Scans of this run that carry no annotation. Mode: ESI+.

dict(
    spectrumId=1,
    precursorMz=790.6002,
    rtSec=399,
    MZ=np.array([102.0696,133.0877,155.0381,164.9221,177.1075,203.0680,236.1547,239.1430,271.2656,282.1924,296.1953,310.1695,329.2067,338.2793,366.1307,367.2423,380.3803,499.3435,504.2370,519.5801,612.6524,694.4958,723.9789,772.4214,773.5643,774.5694,775.5723,790.5887]),
    int=np.array([4,6,3,3,4,3,3,3,3,3,3,4,4,3,3,3,4,3,3,3,4,3,3,3,15,4,3,100])
)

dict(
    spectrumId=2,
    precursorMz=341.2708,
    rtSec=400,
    MZ=np.array([105.0290,118.0870,119.0865,121.1004,163.0755,167.1430,205.0417,212.9453,249.0067,263.0862,267.1748,281.2412,298.7016,299.1897,299.2964,313.1204,326.1322,327.1967,339.1012,339.2325,341.2666]),
    int=np.array([1,2,1,1,11,2,1,2,1,1,1,1,1,1,2,2,2,1,3,2,100])
)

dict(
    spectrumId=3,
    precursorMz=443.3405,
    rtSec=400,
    MZ=np.array([93.0697,109.1064,120.0852,122.9760,133.0974,146.9885,177.1053,195.0932,232.1255,245.0791,334.1960,359.2018,361.7989,403.4416,423.3469,431.2437,441.3199,443.3346]),
    int=np.array([2,3,2,2,2,2,2,2,3,2,2,2,2,2,3,2,3,100])
)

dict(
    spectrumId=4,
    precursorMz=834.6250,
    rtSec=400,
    MZ=np.array([110.8892,133.0883,177.1138,267.1728,268.1721,271.2589,307.6848,315.2883,347.1527,353.2094,381.1326,418.8607,433.2686,476.2992,481.2498,499.3531,503.3174,555.3322,637.4036,641.5010,675.3984,685.5374,737.5180,752.5145,817.5019,817.5923,818.5913,834.6151]),
    int=np.array([4,4,6,2,2,4,3,3,3,3,3,3,3,3,3,9,3,3,3,3,3,3,3,2,3,5,11,100])
)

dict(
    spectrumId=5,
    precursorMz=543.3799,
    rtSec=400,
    MZ=np.array([95.0829,123.1128,135.9730,177.1138,182.1138,196.0969,207.1166,221.1373,255.2099,267.1737,271.0821,284.1862,295.1866,296.1955,310.1805,311.1924,327.2124,337.2012,354.1988,392.2078,408.1715,444.2961,507.9937,534.8768,540.4106,541.3466,541.8425,543.3718]),
    int=np.array([6,6,6,13,6,6,7,11,6,7,6,6,6,6,10,10,6,6,18,7,6,6,7,7,6,20,13,100])
)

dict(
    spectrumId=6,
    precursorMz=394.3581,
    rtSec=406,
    MZ=np.array([127.1491,133.0849,151.0917,177.1128,183.2165,195.1224,196.1264,204.2623,232.0539,260.1212,264.1028,277.0866,333.1499,353.2242,358.2640,366.3090,377.3268,378.3317,379.3344,392.3375]),
    int=np.array([5,7,13,10,4,100,5,6,4,5,5,4,4,5,5,4,63,13,7,4])
)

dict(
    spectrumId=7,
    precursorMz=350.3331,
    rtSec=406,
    MZ=np.array([133.0844,138.1375,151.0968,152.0977,189.0972,201.1656,210.0942,228.2386,251.2016,333.3025,334.3041]),
    int=np.array([22,6,100,13,8,7,6,7,7,26,8])
)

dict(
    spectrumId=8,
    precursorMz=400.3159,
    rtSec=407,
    MZ=np.array([111.0055,129.0207,151.0950,157.0146,177.0897,185.0808,213.0758,217.0322,259.1498,273.0953,275.2746,294.1324,381.0816,381.2875,385.1677,398.2701,400.3141]),
    int=np.array([7,6,6,15,5,27,12,7,9,7,4,3,4,4,4,4,100])
)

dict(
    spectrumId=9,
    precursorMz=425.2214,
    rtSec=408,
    MZ=np.array([111.0085,111.1174,118.9852,133.0446,135.1234,136.1166,149.1341,166.0881,172.0178,195.0735,196.0226,196.1274,210.1243,239.1534,240.1485,270.8953,312.1470,324.3292,325.0780,365.1906,365.2252,367.1922,385.1776,405.3083,407.3120,415.2525,423.3154,423.3557]),
    int=np.array([44,42,37,39,37,35,39,44,40,39,42,35,39,44,42,35,44,42,37,100,37,37,42,37,37,39,40,37])
)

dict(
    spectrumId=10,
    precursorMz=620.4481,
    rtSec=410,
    MZ=np.array([99.0511,141.1092,163.0785,165.0929,169.1046,201.1204,219.0989,255.2357,277.2145,300.2910,309.2769,337.0988,365.1303,365.1873,489.9062,527.7686,563.2921,569.4193,577.3887,578.4449,612.0710,618.4203,620.4472]),
    int=np.array([11,11,12,12,12,12,13,8,14,18,17,13,29,12,12,14,12,11,12,15,13,9,100])
)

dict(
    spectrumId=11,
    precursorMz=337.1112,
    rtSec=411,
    MZ=np.array([105.0322,153.0195,153.0909,175.9725,194.0254,199.0450,217.0365,273.1480,279.1689,293.2104,297.1709,305.1718,311.1959,312.1418,317.2115,335.1851,335.2139,335.2526]),
    int=np.array([37,41,45,41,49,55,100,39,51,41,39,43,39,43,51,41,47,31])
)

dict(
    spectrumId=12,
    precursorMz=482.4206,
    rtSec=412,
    MZ=np.array([113.1333,125.1350,127.1490,133.0852,141.0667,163.0861,177.1112,198.8739,199.1264,221.1367,265.1643,271.2612,283.1749,284.1803,315.2853,380.3022,387.1566,400.3116,442.2322,465.3784,466.3825,467.3864,473.2621]),
    int=np.array([5,4,5,17,6,4,15,4,4,8,6,7,69,19,10,5,4,7,5,100,26,10,5])
)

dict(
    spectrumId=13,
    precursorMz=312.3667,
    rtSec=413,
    MZ=np.array([105.0333,107.9651,108.0994,125.1394,127.0729,137.1322,149.0584,155.1444,172.1144,219.2257,232.8967,238.1568,248.2264]),
    int=np.array([40,20,22,29,22,25,100,23,20,18,28,25,22])
)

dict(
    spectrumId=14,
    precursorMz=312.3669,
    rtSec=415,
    MZ=np.array([119.0524,144.9945,149.0564,219.2077,257.2018,279.1642,312.3626]),
    int=np.array([7,7,5,7,7,16,100])
)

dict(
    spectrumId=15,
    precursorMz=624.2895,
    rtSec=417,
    MZ=np.array([105.0330,106.0400,109.0987,117.0714,163.0762,164.0768,191.1063,222.1165,239.1423,239.1792,277.1910,295.2270,297.2391,311.9430,327.2679,330.2318,339.2957,343.6714,368.2174,369.1252,449.3256,452.3270,547.2695,603.4148,617.4088,620.4374,622.3785,622.4286]),
    int=np.array([44,9,11,9,100,15,9,10,9,9,10,9,9,9,9,9,9,9,9,18,9,9,9,9,10,16,15,10])
)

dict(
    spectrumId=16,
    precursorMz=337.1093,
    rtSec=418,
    MZ=np.array([93.0715,95.0867,125.0193,126.9675,127.1109,147.1161,151.1486,153.0515,171.1011,172.1038,180.1161,195.0596,199.1338,250.1217,263.2020,273.1939,291.1422,291.1936,292.1953,295.2016,308.1554,312.7443,319.2755,335.1506,335.1827,335.2140,335.2554,337.1050]),
    int=np.array([3,3,2,3,2,3,2,3,2,3,2,3,3,3,2,2,3,8,3,2,3,3,2,3,4,4,13,100])
)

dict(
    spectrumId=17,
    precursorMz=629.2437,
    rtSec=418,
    MZ=np.array([97.0646,105.0337,109.0627,109.1021,110.9603,117.0973,141.1186,164.0793,224.0320,227.1974,233.1211,261.1096,266.1713,268.9713,294.1692,297.2427,365.2024,373.1401,414.3842,425.2236,432.3953,438.1567,461.1266,505.3170,585.3411,595.3063,627.4783,629.2368]),
    int=np.array([7,7,10,7,8,10,8,10,8,8,9,8,8,8,8,9,8,10,9,9,9,8,8,8,14,9,9,100])
)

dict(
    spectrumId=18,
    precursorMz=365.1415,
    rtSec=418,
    MZ=np.array([107.0847,116.9727,135.1187,151.1512,152.0594,163.1140,165.0775,193.1954,199.0225,201.1490,229.0742,238.1842,243.1064,251.0453,252.0538,267.1615,285.1378,297.2564,301.1493,303.1497,303.2333,318.1619,319.1544,321.1578,322.1643,339.1609,349.2855,363.2479]),
    int=np.array([48,57,52,48,54,43,41,50,50,67,46,43,100,67,89,48,100,46,57,72,52,43,50,72,43,70,43,43])
)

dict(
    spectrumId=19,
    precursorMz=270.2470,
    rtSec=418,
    MZ=np.array([103.0789,109.1017,123.1142,209.1884,211.2039,229.2168,230.2196,247.2237,248.2305]),
    int=np.array([6,10,11,4,12,100,15,21,8])
)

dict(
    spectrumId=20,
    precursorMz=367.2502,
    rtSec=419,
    MZ=np.array([95.0847,113.9752,118.9866,135.0795,140.9876,142.9359,152.0275,159.9756,209.0752,259.0928,274.0918,281.2942,283.1393,285.1369,303.1545,305.1390,321.1632,323.1519,325.2572,339.1675,340.1828,341.1589,344.1731,344.2163,349.3296,365.1360,365.2714,367.2464]),
    int=np.array([4,6,6,5,6,5,4,6,5,5,5,5,5,15,8,7,6,7,5,12,7,8,6,7,5,100,7,59])
)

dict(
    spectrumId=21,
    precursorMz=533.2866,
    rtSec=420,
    MZ=np.array([140.0178,171.1037,182.1013,185.1104,219.1488,245.0975,269.1604,270.0222,290.2168,307.2556,326.1290,390.1782,405.1376,406.1370,419.1487,420.1509,421.7785,433.1570,434.1581,435.1581,447.1749,464.0727,477.2131,490.8216,497.2468,530.3875,531.3832,533.2805]),
    int=np.array([4,4,5,4,4,4,4,3,4,4,4,4,8,7,5,8,4,32,26,4,6,4,8,4,4,4,15,100])
)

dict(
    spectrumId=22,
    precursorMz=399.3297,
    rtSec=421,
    MZ=np.array([188.9740,202.1690,225.0805,233.1847,245.0600,296.1467,363.3807,391.2470,396.3588,396.4591,397.2642,397.3680,397.4041,397.4433]),
    int=np.array([63,84,58,55,58,53,50,53,68,42,87,53,100,45])
)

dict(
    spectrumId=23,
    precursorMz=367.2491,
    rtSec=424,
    MZ=np.array([126.9876,129.0481,133.0835,141.1138,149.1414,153.9949,199.0617,254.0865,257.2067,268.1633,270.8036,277.9530,285.2152,303.1476,307.2940,324.1967,326.1506,338.7762,344.2062,347.6970,351.2643,365.1360,365.2119,365.2669,367.2463]),
    int=np.array([6,5,7,6,5,5,5,5,4,5,7,5,5,5,5,5,5,6,5,5,5,100,4,5,35])
)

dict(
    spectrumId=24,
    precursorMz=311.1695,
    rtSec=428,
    MZ=np.array([107.0494,115.0580,118.0760,125.0569,131.0454,132.0464,134.0369,135.0433,146.0710,147.0737,156.9870,160.8517,161.0985,162.0946,177.0512,184.1215,197.0945,205.0099,237.2166,245.0724,255.0987,265.1405,272.0218,293.1770,309.1320,311.1654]),
    int=np.array([6,5,15,5,5,5,5,14,6,5,5,5,28,6,9,6,5,5,6,5,5,6,5,10,6,100])
)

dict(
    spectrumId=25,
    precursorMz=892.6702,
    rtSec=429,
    MZ=np.array([129.0617,129.9917,132.9918,133.0869,141.1139,158.0427,191.1064,217.1667,243.1685,285.2904,309.1980,405.2602,450.1945,453.0549,483.3041,807.5212,875.6065,875.6611,876.6168,877.6529,889.5504]),
    int=np.array([58,73,73,70,67,64,70,67,61,64,55,70,61,58,67,70,55,100,42,67,48])
)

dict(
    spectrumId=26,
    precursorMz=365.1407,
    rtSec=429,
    MZ=np.array([95.0828,121.1025,127.1109,151.0974,231.2277,243.1096,300.8079,333.2005,363.2070]),
    int=np.array([92,92,80,80,84,88,92,100,76])
)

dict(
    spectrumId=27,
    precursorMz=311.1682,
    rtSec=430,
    MZ=np.array([115.0559,118.0807,119.0806,134.0785,135.0442,136.0470,146.0747,151.1097,161.0578,161.0942,162.1001,178.0571,179.0646,180.0730,181.0735,191.0020,219.0311,226.0780,271.0458,292.8205,309.1318,311.1646]),
    int=np.array([6,6,7,8,37,7,15,8,8,37,14,5,12,10,8,8,7,7,9,8,7,100])
)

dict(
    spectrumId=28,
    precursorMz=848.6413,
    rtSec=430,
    MZ=np.array([98.1055,107.0806,129.0910,133.0846,135.1072,137.0344,155.0081,161.0715,175.1032,177.1092,183.0873,256.1570,267.1810,299.2032,315.2103,335.1740,336.2304,349.2558,353.2278,441.2778,444.9622,531.3049,675.2788,682.2766,808.0056,831.6092,832.6098,833.6240]),
    int=np.array([52,44,52,44,44,52,56,69,58,52,42,42,42,48,42,56,42,44,67,46,42,44,56,46,44,88,100,69])
)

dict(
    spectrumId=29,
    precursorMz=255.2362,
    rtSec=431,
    MZ=np.array([95.0866,97.0644,97.1019,107.0855,109.1013,111.0808,111.1162,115.0751,121.1004,123.1172,125.0957,125.1325,135.1172,137.1305,139.1115,149.1333,150.1367,153.1287,163.1482,167.1434,168.1446,177.1624,181.1581,195.1734,219.2110,220.2141,237.2221,238.2248]),
    int=np.array([10,11,14,21,16,24,14,10,32,22,26,9,43,15,20,47,8,30,32,26,9,27,12,11,100,22,65,13])
)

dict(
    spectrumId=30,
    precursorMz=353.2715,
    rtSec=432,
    MZ=np.array([114.9772,152.9679,188.9988,195.0736,199.0216,201.0415,201.1566,217.0385,223.1105,227.0633,233.0513,235.0429,237.1575,253.0419,258.1657,264.2773,308.1520,311.1880,313.1812,313.2228,314.1811,329.1809,331.1519,331.1821,331.3029,351.2155,351.2487,353.2672]),
    int=np.array([7,8,9,7,12,12,7,11,9,8,16,9,7,9,8,7,7,8,24,7,13,7,10,12,9,14,8,100])
)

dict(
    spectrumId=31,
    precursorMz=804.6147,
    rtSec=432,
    MZ=np.array([133.0836,177.1137,179.1089,225.1225,227.0626,245.0696,297.1743,299.1998,312.1913,329.3072,368.9735,372.2728,394.9369,398.0810,403.0860,421.2400,437.2751,512.1062,548.4122,550.4793,621.4174,750.3620,787.5853,788.5690,798.8894,801.6813,802.6296,804.6056]),
    int=np.array([12,10,8,6,6,6,6,5,6,9,8,6,6,7,5,5,6,5,6,5,9,6,19,13,7,8,6,100])
)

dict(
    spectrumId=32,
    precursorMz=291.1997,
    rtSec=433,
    MZ=np.array([103.0564,118.0408,133.0657,161.0605,162.0625,179.0703,180.0732]),
    int=np.array([5,5,11,100,7,49,8])
)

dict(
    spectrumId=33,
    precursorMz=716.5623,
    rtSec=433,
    MZ=np.array([102.0674,117.0973,177.1105,196.2081,221.1424,244.1305,285.2805,296.1811,310.1881,324.9812,329.3051,347.2190,349.2038,372.2306,406.1733,415.2670,433.3426,461.3914,503.3092,524.6945,553.3236,611.4683,679.4390,699.5227,700.5342,701.5389,713.4409,716.5523]),
    int=np.array([4,3,3,3,3,3,5,3,3,3,4,3,3,3,3,3,3,4,6,3,3,2,3,13,6,3,3,100])
)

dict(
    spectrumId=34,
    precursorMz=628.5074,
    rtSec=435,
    MZ=np.array([109.1001,133.0864,142.0034,146.0907,177.1145,197.2232,205.1441,220.2098,221.1373,224.1422,265.1669,283.1681,285.2808,328.7122,331.3176,349.8582,353.1532,412.7914,434.0632,518.4018,523.4215,528.0839,585.1539,611.4706,612.4774,613.4695,625.2993,628.4986]),
    int=np.array([4,4,4,8,6,4,4,4,11,4,6,4,5,5,4,4,4,4,4,4,4,5,4,32,9,5,4,100])
)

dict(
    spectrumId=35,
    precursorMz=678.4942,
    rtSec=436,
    MZ=np.array([133.0882,161.1269,181.1048,191.1010,243.1513,254.1469,274.2126,282.9206,286.2981,289.1849,306.8935,337.1053,350.8481,365.1366,366.1413,405.7088,455.3390,461.2678,464.2745,501.3387,562.3771,599.0963,611.3434,644.4195,674.5209,675.4302,675.5350,676.9438]),
    int=np.array([45,49,43,51,47,51,74,55,49,43,43,40,40,83,47,49,47,43,49,43,40,51,43,43,32,47,100,40])
)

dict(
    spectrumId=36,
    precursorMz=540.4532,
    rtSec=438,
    MZ=np.array([109.0917,125.1371,133.0851,138.0323,141.1635,155.1047,161.1117,177.1129,178.1178,187.1121,197.2306,211.1328,222.1404,258.2422,279.2291,285.2784,317.1936,319.1902,327.2030,374.3316,417.3764,442.4954,523.4214,524.4241,525.4305,537.3401,538.7916,540.4487]),
    int=np.array([8,9,18,8,7,8,7,14,7,8,8,7,14,8,7,24,7,8,39,7,7,8,100,47,12,8,7,86])
)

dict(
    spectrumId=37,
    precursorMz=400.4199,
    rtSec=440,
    MZ=np.array([98.9541,123.1176,139.1089,159.0766,163.1190,187.0985,192.9993,215.1265,215.1819,233.1545,299.1550,301.1700,305.3141,306.3259,308.3055,317.2043,347.3693,352.4029,363.2332,364.3873,380.3857,382.4024,383.4113,384.3293,384.4046,385.4112,400.4144]),
    int=np.array([6,8,6,5,6,6,6,6,6,7,6,5,6,6,6,6,5,4,7,17,6,100,15,7,6,4,98])
)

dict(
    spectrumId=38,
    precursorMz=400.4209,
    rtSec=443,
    MZ=np.array([95.0886,101.0576,116.0862,118.0307,163.1064,169.1278,171.1446,197.1338,209.1097,255.9662,265.2639,338.3827,355.3009,364.3886,365.3915,382.4038,383.4070,384.4084,385.3551,391.1805,397.2595,398.2020]),
    int=np.array([6,7,7,6,6,7,13,8,6,7,6,7,7,10,12,100,34,11,8,7,6,4])
)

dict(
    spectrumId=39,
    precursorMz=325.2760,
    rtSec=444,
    MZ=np.array([109.1042,157.1243,175.1032,177.1613,184.0759,192.1688,251.2014,267.2670,284.8399,285.2744,291.1321,303.2992,307.2592,323.2703]),
    int=np.array([70,73,61,58,73,58,70,100,64,39,64,67,64,58])
)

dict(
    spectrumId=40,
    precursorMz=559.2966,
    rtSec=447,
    MZ=np.array([109.0295,177.0501,180.0867,187.1202,193.0434,193.1263,199.1655,207.1364,222.0930,233.0968,243.1499,243.9348,263.2336,265.1020,283.2583,299.2582,303.2264,309.2777,369.2943,386.2877,391.0428,411.3101,455.3207,461.1309,480.4007,480.4323,481.4377,543.4742]),
    int=np.array([50,46,54,48,46,41,48,43,48,41,57,41,43,50,57,43,41,48,41,37,48,41,80,41,35,100,39,43])
)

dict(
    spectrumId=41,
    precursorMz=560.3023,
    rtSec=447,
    MZ=np.array([101.0552,142.9392,179.1009,199.1207,210.1027,212.9799,243.1499,263.2310,267.1485,282.2821,298.2719,307.2661,308.2601,342.1916,343.7159,347.2556,399.3345,439.3398,455.3265,461.2206,474.3092,480.4407,481.4368,513.4296,517.3564,534.8624,558.3435,560.2966]),
    int=np.array([10,13,10,11,11,10,12,10,11,11,15,11,13,12,13,10,20,10,9,11,10,14,10,11,11,11,11,100])
)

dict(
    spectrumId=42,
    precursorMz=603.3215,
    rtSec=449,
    MZ=np.array([99.0807,121.1068,147.0823,155.9874,159.0866,174.9690,184.8859,210.1171,229.0802,239.0748,262.1064,265.1731,276.1560,337.1095,337.2086,348.1382,349.1554,365.1389,440.3233,476.0426,483.3616,484.3717,549.8354,553.3979,560.3652,578.4541,583.3801,603.3140]),
    int=np.array([9,9,11,8,8,8,8,10,8,9,11,8,10,9,8,10,9,8,8,8,7,10,9,7,9,8,13,100])
)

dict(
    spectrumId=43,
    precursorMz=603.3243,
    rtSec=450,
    MZ=np.array([91.0571,121.1046,171.1141,175.1347,183.2083,191.1091,208.9142,227.0595,227.2063,251.1257,266.2523,285.1553,286.2003,287.1496,313.2156,314.2720,320.2638,325.2024,356.1107,371.9351,415.2385,483.3630,499.3548,500.7108,559.7913,566.4150,577.4982,603.3154]),
    int=np.array([6,4,5,5,4,8,4,4,5,5,4,4,4,5,5,5,4,4,5,4,5,14,6,5,5,5,5,100])
)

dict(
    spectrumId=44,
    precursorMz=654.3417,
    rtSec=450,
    MZ=np.array([98.0681,115.0581,119.0806,146.1050,148.1210,151.0129,163.0201,189.0916,189.1326,194.0557,220.1211,239.0386,240.0503,252.1570,307.1914,335.8112,337.0237,338.0236,371.7205,393.0857,469.1113,475.7087,525.1668,579.3056,581.2493,637.3068,638.3126,639.3162]),
    int=np.array([7,7,6,7,11,6,7,7,6,7,8,23,8,8,7,8,21,13,7,14,7,8,7,7,8,100,50,17])
)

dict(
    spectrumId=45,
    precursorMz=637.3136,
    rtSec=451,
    MZ=np.array([98.9838,105.0671,121.0696,142.0744,147.1180,151.0161,164.0166,181.0217,181.1582,227.0472,237.1299,239.0479,244.1553,259.1696,295.1965,315.2456,319.1548,337.0249,338.0262,441.3545,461.5409,469.1141,561.3738,581.2432,616.4365,617.5031,634.4573,637.3044]),
    int=np.array([4,5,4,4,7,7,4,4,3,3,4,5,4,4,4,5,4,8,5,4,4,5,6,18,4,4,5,100])
)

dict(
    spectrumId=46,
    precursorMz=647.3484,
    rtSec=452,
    MZ=np.array([101.0616,131.9712,133.1019,142.0649,142.9382,155.0626,205.1411,235.1532,243.1183,245.2283,257.1571,265.0987,268.1340,291.1931,321.2455,331.1894,337.1062,354.9337,426.3436,427.3458,484.3623,517.7408,523.3544,527.3926,529.4047,629.4470,645.3943,647.3417]),
    int=np.array([6,5,4,5,5,5,4,5,5,5,5,5,5,5,5,5,7,4,5,4,4,4,6,16,4,5,6,100])
)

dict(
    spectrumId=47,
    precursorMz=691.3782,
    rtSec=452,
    MZ=np.array([182.1147,193.0490,195.0541,195.1041,223.1698,234.0448,235.1654,239.0779,250.2318,265.0955,286.2105,309.0775,316.1924,337.2775,341.1699,347.2604,348.2533,365.1362,391.2824,400.2011,433.1811,483.3887,505.3326,571.4191,572.4203,657.4755,689.0599,691.3688]),
    int=np.array([7,10,7,7,7,8,8,14,10,14,10,8,8,9,8,8,8,24,8,8,8,8,7,27,16,13,8,100])
)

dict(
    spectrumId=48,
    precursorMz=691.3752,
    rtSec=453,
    MZ=np.array([143.1047,171.1194,181.1208,217.1961,234.1787,237.0688,243.1282,254.1437,327.7756,337.1048,347.2488,365.1369,366.1327,391.2769,392.2784,413.3045,480.3644,482.8383,498.3028,551.1092,571.4189,572.4260,587.4211,589.4371,591.4376,603.1810,612.5137,691.3705]),
    int=np.array([3,4,5,4,4,4,4,4,5,3,5,6,6,4,3,3,4,4,4,4,23,7,6,6,6,4,5,100])
)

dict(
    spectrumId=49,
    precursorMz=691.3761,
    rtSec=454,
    MZ=np.array([116.1120,155.0949,169.0710,177.1096,184.1084,239.0894,245.1319,261.1033,265.1006,276.1497,284.1224,285.0883,287.1523,399.1798,409.2646,439.1896,527.3889,571.4211,572.4171,590.4566,611.4678,641.5610,672.1055,683.4457,688.5242,689.4557,689.5123,691.3661]),
    int=np.array([8,9,10,9,11,9,8,8,16,9,13,9,9,11,9,9,9,47,18,9,11,9,9,9,14,9,16,100])
)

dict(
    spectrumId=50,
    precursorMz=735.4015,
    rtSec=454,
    MZ=np.array([93.0467,124.9971,222.1524,222.1820,239.0797,361.2203,365.3470,367.2876,381.2838,492.3075,545.4020,571.4252,615.4409,616.4455,617.4534,631.4541,633.4471,634.4602,635.4642,636.4774,652.3574,735.3929]),
    int=np.array([7,6,7,6,7,6,6,6,7,6,7,7,29,8,4,6,7,5,10,5,7,100])
)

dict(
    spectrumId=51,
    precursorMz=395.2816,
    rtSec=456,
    MZ=np.array([105.0740,118.9787,119.9718,127.9956,149.1269,155.0354,169.1175,174.9849,209.0781,230.0774,240.9106,257.0934,279.1942,313.1593,314.1686,315.1630,331.1818,349.1861,350.3603,351.1942,367.1944,368.3055,383.2078,392.2744,395.2775]),
    int=np.array([6,7,6,8,8,7,8,6,7,7,6,7,7,6,6,5,14,15,8,6,9,7,6,9,100])
)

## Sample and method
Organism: Homo sapiens
Instrument: maXis
Material: skin swab
Project: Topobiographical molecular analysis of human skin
